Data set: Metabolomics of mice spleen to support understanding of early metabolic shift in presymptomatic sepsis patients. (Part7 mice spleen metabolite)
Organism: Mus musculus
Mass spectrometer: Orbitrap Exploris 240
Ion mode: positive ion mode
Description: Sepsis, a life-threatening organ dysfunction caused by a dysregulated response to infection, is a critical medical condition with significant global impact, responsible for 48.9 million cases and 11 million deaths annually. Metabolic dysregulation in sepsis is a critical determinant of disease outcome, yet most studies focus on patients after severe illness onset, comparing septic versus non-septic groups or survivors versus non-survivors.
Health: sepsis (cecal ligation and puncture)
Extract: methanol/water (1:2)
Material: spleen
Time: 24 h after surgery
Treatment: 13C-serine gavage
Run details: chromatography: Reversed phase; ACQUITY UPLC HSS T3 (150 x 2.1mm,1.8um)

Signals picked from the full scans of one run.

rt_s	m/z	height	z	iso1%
382	686.870	4.3e5	2	111
382	564.796	3.6e5	-	-
382	621.805	2.9e6	2	77
382	627.833	2.3e6	2	68
382	319.140	2.1e6	-	-
382	657.429	1.3e6	-	-
382	418.891	1.2e6	3	64
382	500.356	9.7e5	-	-
382	622.992	9.6e5	3	84
383	483.293	2.6e6	1	21
383	582.775	2.4e6	2	66
383	333.156	1.9e6	-	-
383	723.732	1.8e6	3	99
383	404.193	1.6e6	-	-
383	287.137	1.3e6	-	-
383	188.152	1.2e6	-	-
383	684.876	1.2e6	2	61
383	272.186	1.1e6	-	-
383	400.255	1.0e6	-	-
383	261.127	1.0e6	-	-
383	684.625	9.9e5	2	98
383	728.466	9.4e5	-	-
383	262.119	8.1e5	-	-
383	681.837	7.9e5	-	-
383	620.376	7.0e5	-	-
383	235.111	5.3e5	-	-
383	596.791	4.8e5	2	67
383	253.164	4.4e5	-	-
383	451.212	4.4e5	-	-
383	373.244	4.2e5	-	-
384	433.879	1.9e6	3	65
384	384.549	1.4e6	3	66
384	634.315	1.0e6	3	114
384	512.584	1.0e6	-	-
384	737.047	7.9e5	3	69
384	768.373	6.6e5	1	60
384	760.403	5.9e5	3	121
384	537.257	5.7e5	3	108
384	801.757	4.9e5	-	-
384	523.229	4.8e5	-	-
384	548.301	4.4e5	-	-
384	346.234	4.2e5	-	-
384	576.913	3.1e6	-	-
384	547.257	2.7e6	2	60
384	163.075	2.6e6	-	-
384	960.516	2.2e6	3	189
384	577.113	2.2e6	-	-
384	576.712	1.9e6	-	-
384	439.267	1.5e6	-	-
384	332.218	1.3e6	-	-
384	726.384	1.2e6	2	87
384	471.301	1.0e6	-	-
384	734.368	1.0e6	2	65
384	734.118	9.6e5	-	-
384	756.082	9.6e5	3	114
384	500.783	8.2e5	2	61
384	458.309	7.5e5	-	-
384	354.200	7.1e5	-	-
384	610.970	6.4e5	3	66
384	80.100	6.2e5	-	-
384	317.111	6.1e5	-	-
384	774.860	6.1e5	2	72
384	811.450	5.7e5	-	-
384	530.317	4.7e5	-	-
384	794.420	4.5e5	-	-
384	968.172	4.3e5	3	95
384	567.313	4.2e5	-	-
384	874.522	4.1e5	-	-
384	601.319	4.1e5	-	-
384	567.564	3.8e5	-	-
384	723.365	3.5e5	-	-
384	802.093	2.9e5	-	-
385	692.362	2.5e6	1	42
385	583.351	1.3e6	3	93
385	202.084	1.3e6	-	-
385	581.791	6.0e5	-	-
385	611.838	5.2e5	2	75
385	590.311	4.3e5	-	-
385	543.962	3.1e5	-	-
385	188.071	2.9e5	-	-
386	306.145	2.3e6	-	-
386	371.229	1.6e6	1	17
386	402.233	8.8e5	-	-
386	366.202	7.7e5	-	-
386	582.292	7.0e5	-	-
386	649.342	6.1e5	-	-
386	326.207	4.5e5	-	-
386	388.184	3.7e5	-	-
386	630.345	3.6e5	-	-
386	412.259	1.8e6	3	72
386	390.740	1.7e6	2	41
386	594.022	8.6e5	3	87
386	653.317	7.4e5	-	-
386	581.625	5.7e5	-	-
386	432.722	5.4e5	-	-
387	794.906	3.2e6	1	46
387	876.955	2.5e6	2	78
387	877.206	2.5e6	-	-
387	317.147	1.5e6	-	-
387	717.838	1.4e6	1	42
